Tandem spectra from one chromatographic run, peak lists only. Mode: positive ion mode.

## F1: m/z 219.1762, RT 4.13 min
{"mz_array": [105.0746, 109.0711, 119.0918, 121.1064, 130.0727, 133.1080, 145.0718, 147.0860, 158.0625, 161.0965, 161.1341, 175.1190, 187.1157, 188.1266, 189.1239, 203.1460, 204.1518, 219.1772], "intensity_array": [7, 6, 16, 15, 28, 11, 8, 9, 5, 6, 10, 6, 18, 7, 8, 100, 12, 68]}

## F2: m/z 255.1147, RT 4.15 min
{"mz_array": [105.0195, 114.0682, 140.0507, 163.0408, 166.0565, 167.0683, 168.0628, 183.1095, 185.0274, 185.0755, 186.0793, 188.0677, 195.0063, 195.0394, 195.0587, 208.0901, 213.0667, 228.1103], "intensity_array": [3, 9, 4, 9, 4, 10, 3, 3, 7, 100, 19, 4, 4, 4, 4, 3, 15, 3]}

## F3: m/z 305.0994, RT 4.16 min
{"mz_array": [102.0627, 109.0319, 121.0689, 131.0736, 132.0834, 135.1278, 144.0892, 150.0961, 158.1214, 183.0794, 207.1517, 219.1254, 219.1728, 228.1449, 247.0557, 248.0555, 248.1099, 305.0991], "intensity_array": [2, 2, 3, 2, 2, 2, 3, 2, 3, 2, 2, 3, 11, 2, 4, 2, 3, 100]}

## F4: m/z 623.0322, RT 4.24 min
{"mz_array": [125.9965, 289.9445, 331.9530, 351.9592, 353.9557, 373.9613, 393.9718, 395.9622, 413.9746, 415.9711, 455.9900, 457.9897, 475.9924, 477.9903, 540.0065, 541.0085, 558.0164, 623.0331], "intensity_array": [5, 9, 13, 11, 5, 6, 23, 7, 16, 19, 23, 5, 28, 39, 100, 10, 34, 92]}

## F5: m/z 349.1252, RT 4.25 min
{"mz_array": [121.0923, 130.0922, 131.0531, 147.1115, 149.0321, 164.1120, 165.1119, 173.0927, 175.1187, 188.0667, 190.1263, 192.1083, 203.1438, 218.1510, 260.1036, 291.0800, 309.0935, 349.1256], "intensity_array": [4, 3, 5, 3, 4, 47, 7, 3, 4, 3, 4, 4, 3, 5, 3, 8, 4, 100]}

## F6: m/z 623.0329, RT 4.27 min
{"mz_array": [287.9462, 289.9459, 290.9292, 331.9545, 351.9581, 353.9539, 393.9704, 413.9778, 415.9704, 455.9861, 457.9839, 475.9901, 477.9898, 478.9870, 540.0060, 541.0121, 558.0185, 623.0328], "intensity_array": [5, 7, 5, 12, 9, 5, 29, 16, 14, 21, 7, 23, 42, 5, 100, 14, 36, 96]}

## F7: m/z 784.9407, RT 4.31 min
{"mz_array": [208.0663, 337.2524, 338.2561, 413.2646, 431.2724, 462.2658, 463.2714, 464.2607, 480.2774, 498.2909, 502.2546, 516.2986, 517.3023, 520.2700, 521.2734, 538.2810, 539.2853, 540.2749], "intensity_array": [19, 23, 7, 11, 8, 88, 22, 9, 11, 22, 9, 35, 11, 16, 8, 100, 32, 10]}

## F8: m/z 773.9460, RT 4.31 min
{"mz_array": [208.0665, 209.0670, 337.2526, 338.2535, 462.2657, 463.2704, 464.2642, 480.2760, 481.2798, 498.2870, 499.2904, 516.2966, 517.3001, 518.2941], "intensity_array": [26, 2, 25, 6, 100, 31, 10, 15, 5, 24, 8, 38, 11, 4]}

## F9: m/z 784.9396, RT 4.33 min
{"mz_array": [148.0085, 208.0661, 337.2531, 413.2638, 431.2762, 462.2655, 463.2701, 464.2720, 480.2700, 498.2838, 502.2531, 516.2975, 517.3013, 520.2718, 521.2783, 538.2816, 539.2835, 540.2776], "intensity_array": [9, 26, 24, 12, 11, 99, 29, 7, 15, 26, 11, 42, 11, 22, 7, 100, 32, 13]}

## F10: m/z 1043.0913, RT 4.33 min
{"mz_array": [337.2517, 462.2669, 463.2682, 464.2639, 480.2743, 481.2771, 498.2913, 499.3046, 516.2988, 517.3065, 518.2911, 520.2654, 538.2795, 539.2848, 540.2816, 1031.6027, 1032.5944, 1033.5864], "intensity_array": [6, 41, 11, 6, 13, 6, 22, 5, 66, 19, 6, 7, 100, 27, 7, 17, 11, 4]}

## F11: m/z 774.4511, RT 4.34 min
{"mz_array": [126.0282, 208.0667, 337.2525, 338.2532, 462.2666, 463.2705, 464.2690, 465.2746, 480.2784, 481.2777, 482.2706, 498.2852, 499.2937, 500.3006, 516.2986, 517.2984, 518.3038, 538.2798], "intensity_array": [4, 28, 30, 7, 100, 33, 12, 2, 25, 7, 4, 19, 8, 2, 38, 11, 3, 3]}

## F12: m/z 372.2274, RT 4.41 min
{"mz_array": [107.0563, 121.0632, 130.0708, 133.1049, 141.1467, 144.0862, 145.0871, 149.0632, 154.0724, 171.0937, 171.1241, 182.1309, 199.0840, 206.1252, 212.1502, 312.1696, 313.1764, 331.1632], "intensity_array": [11, 17, 14, 10, 11, 100, 19, 16, 12, 31, 14, 35, 16, 10, 43, 41, 11, 11]}

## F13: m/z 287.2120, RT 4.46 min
{"mz_array": [148.0851, 174.0803, 175.0898, 176.0928, 198.0822, 201.1264, 202.1324, 203.1551, 212.1469, 214.0960, 214.1235, 215.1189, 216.0865, 217.1364, 231.1552, 239.1735, 244.1619, 287.2124], "intensity_array": [10, 11, 89, 11, 10, 11, 12, 21, 11, 11, 24, 11, 13, 11, 36, 11, 10, 100]}

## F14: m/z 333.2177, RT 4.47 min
{"mz_array": [105.0759, 107.0937, 120.0900, 130.0733, 132.0519, 132.0859, 133.0849, 134.1017, 149.0617, 150.0919, 161.1088, 178.0517, 178.0894, 179.0899, 189.1028, 220.0989, 220.1377, 247.1129], "intensity_array": [8, 4, 8, 11, 9, 100, 8, 7, 7, 5, 5, 8, 40, 9, 15, 4, 16, 4]}

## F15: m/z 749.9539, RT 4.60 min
{"mz_array": [201.1662, 208.0675, 339.2673, 464.2820, 465.2850, 466.2838, 467.2834, 482.2926, 483.2929], "intensity_array": [2, 2, 4, 100, 31, 9, 2, 13, 4]}

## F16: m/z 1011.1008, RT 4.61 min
{"mz_array": [462.2626, 464.2814, 465.2863, 466.2839, 482.2917, 483.2957, 484.2938, 486.2660, 500.3022, 501.3063, 504.2729, 505.2824, 522.2848, 523.2904, 524.2870, 999.6074, 1000.6095, 1001.6205], "intensity_array": [3, 100, 34, 10, 45, 13, 4, 3, 15, 6, 12, 5, 100, 33, 13, 10, 5, 3]}

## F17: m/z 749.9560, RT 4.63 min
{"mz_array": [201.1675, 339.2681, 464.2816, 465.2845, 466.2826, 482.2939, 483.2972], "intensity_array": [2, 4, 100, 30, 8, 12, 4]}

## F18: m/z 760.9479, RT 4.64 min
{"mz_array": [148.0090, 201.1676, 208.0732, 339.2667, 464.2825, 465.2871, 466.2821, 482.2962, 483.2897, 486.2647, 487.2722, 500.3015, 504.2733, 505.2764, 506.2758, 522.2858, 523.2879, 524.2921], "intensity_array": [3, 2, 3, 4, 100, 35, 8, 16, 4, 31, 6, 3, 30, 8, 4, 66, 22, 6]}

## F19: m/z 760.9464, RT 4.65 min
{"mz_array": [148.0083, 339.2667, 464.2817, 465.2879, 466.2748, 482.2939, 483.2919, 486.2627, 487.2633, 488.2647, 504.2766, 505.2774, 506.2727, 522.1656, 522.2852, 523.2881, 524.2954], "intensity_array": [3, 4, 100, 30, 9, 13, 4, 23, 6, 2, 31, 9, 3, 3, 58, 16, 5]}

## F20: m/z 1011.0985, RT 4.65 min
{"mz_array": [462.2681, 464.1823, 464.2812, 465.2872, 466.2816, 482.2914, 483.2969, 484.2887, 486.2656, 500.3022, 501.3109, 504.2741, 505.2744, 522.2849, 523.2899, 524.2883, 999.6042, 1000.6212], "intensity_array": [3, 3, 100, 31, 8, 43, 13, 5, 4, 14, 4, 12, 4, 100, 37, 13, 10, 6]}

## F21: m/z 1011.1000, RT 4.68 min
{"mz_array": [464.2812, 465.2845, 466.2807, 482.2941, 483.2965, 484.2967, 486.2607, 500.3034, 501.3112, 504.2654, 505.2773, 516.2894, 522.2854, 523.2911, 524.2860, 999.6051, 1000.6044, 1001.5882], "intensity_array": [100, 29, 8, 48, 11, 3, 4, 15, 3, 9, 3, 2, 99, 26, 12, 8, 7, 2]}

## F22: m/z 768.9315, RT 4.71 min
{"mz_array": [201.1688, 339.2641, 464.2827, 465.2303, 465.2853, 466.2825, 482.2954, 486.2613, 487.2470, 502.2326, 504.2116, 504.2686, 505.2803, 520.2472, 522.1897, 522.2861, 523.2833, 544.2574], "intensity_array": [7, 6, 100, 6, 26, 11, 6, 15, 4, 9, 5, 25, 5, 4, 4, 52, 15, 6]}

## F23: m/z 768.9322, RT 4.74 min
{"mz_array": [215.1826, 339.2638, 464.2791, 465.2165, 465.2846, 466.2833, 482.2901, 483.3008, 486.2666, 487.2748, 500.2158, 502.2303, 504.2749, 505.2817, 522.2863, 523.2901, 524.2867, 544.2643], "intensity_array": [5, 7, 100, 5, 22, 9, 10, 6, 32, 9, 5, 9, 24, 9, 53, 17, 6, 12]}

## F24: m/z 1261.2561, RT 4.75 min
{"mz_array": [464.2829, 465.2856, 466.2903, 482.2169, 482.2883, 483.3007, 500.2330, 500.2934, 501.3165, 522.2849, 523.2889, 525.3114, 999.5447, 999.6155, 1000.6074, 1021.5209, 1021.5804, 1022.5681], "intensity_array": [74, 50, 15, 10, 59, 31, 16, 29, 11, 100, 39, 10, 24, 25, 30, 15, 24, 15]}

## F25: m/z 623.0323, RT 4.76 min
{"mz_array": [125.9959, 269.9419, 289.9439, 331.9538, 351.9603, 353.9570, 373.9612, 393.9709, 413.9778, 415.9742, 455.9882, 457.9837, 475.9934, 477.9890, 540.0060, 541.0137, 558.0184, 623.0327], "intensity_array": [5, 5, 7, 13, 9, 5, 5, 22, 15, 13, 20, 7, 23, 38, 100, 13, 32, 86]}

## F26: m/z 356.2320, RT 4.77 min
{"mz_array": [105.0744, 126.0689, 133.0699, 134.0750, 139.0796, 182.0804, 182.1316, 183.1388, 240.1122, 253.1206, 254.1283, 255.1289, 266.1418, 267.1359, 268.1787, 296.1761, 297.1808, 298.1757], "intensity_array": [22, 5, 30, 4, 5, 2, 78, 12, 9, 13, 8, 2, 2, 2, 5, 100, 21, 3]}

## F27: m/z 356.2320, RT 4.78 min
{"mz_array": [105.0759, 106.0787, 133.0698, 134.0719, 139.0619, 139.0787, 140.0858, 162.0735, 182.1321, 183.1331, 224.1781, 240.1183, 253.0836, 253.1208, 254.1309, 268.1851, 296.1765, 297.1785], "intensity_array": [23, 2, 36, 3, 2, 4, 3, 2, 89, 11, 3, 5, 2, 14, 9, 7, 100, 16]}

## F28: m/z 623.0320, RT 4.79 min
{"mz_array": [289.9384, 290.9273, 331.9530, 351.9596, 373.9647, 393.9712, 395.9654, 413.9724, 415.9687, 455.9870, 457.9837, 475.9911, 477.9875, 540.0049, 541.0063, 558.0198, 559.0176, 623.0332], "intensity_array": [8, 8, 13, 8, 7, 24, 6, 19, 13, 21, 10, 21, 43, 100, 12, 37, 6, 94]}

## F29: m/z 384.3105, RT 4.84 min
{"mz_array": [121.0536, 121.1091, 123.1219, 124.1263, 131.0926, 139.1146, 140.1460, 141.1369, 144.1085, 158.1572, 167.1090, 184.1341, 185.1128, 203.1282, 219.1798, 220.1792, 327.0735, 384.3080], "intensity_array": [5, 6, 56, 8, 9, 12, 31, 9, 5, 5, 7, 5, 9, 40, 6, 5, 8, 100]}

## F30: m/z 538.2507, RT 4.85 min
{"mz_array": [126.0290, 148.0075, 149.0264, 158.0982, 201.1684, 211.1437, 213.1166, 215.1794, 239.0323, 240.1202, 245.0861, 272.2011, 319.1361, 479.2045, 502.2307, 520.2250, 521.2372, 538.2540], "intensity_array": [7, 14, 10, 8, 9, 9, 7, 8, 8, 8, 24, 8, 7, 7, 12, 21, 9, 100]}

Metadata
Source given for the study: animalia
Acquired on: maXis
Preparation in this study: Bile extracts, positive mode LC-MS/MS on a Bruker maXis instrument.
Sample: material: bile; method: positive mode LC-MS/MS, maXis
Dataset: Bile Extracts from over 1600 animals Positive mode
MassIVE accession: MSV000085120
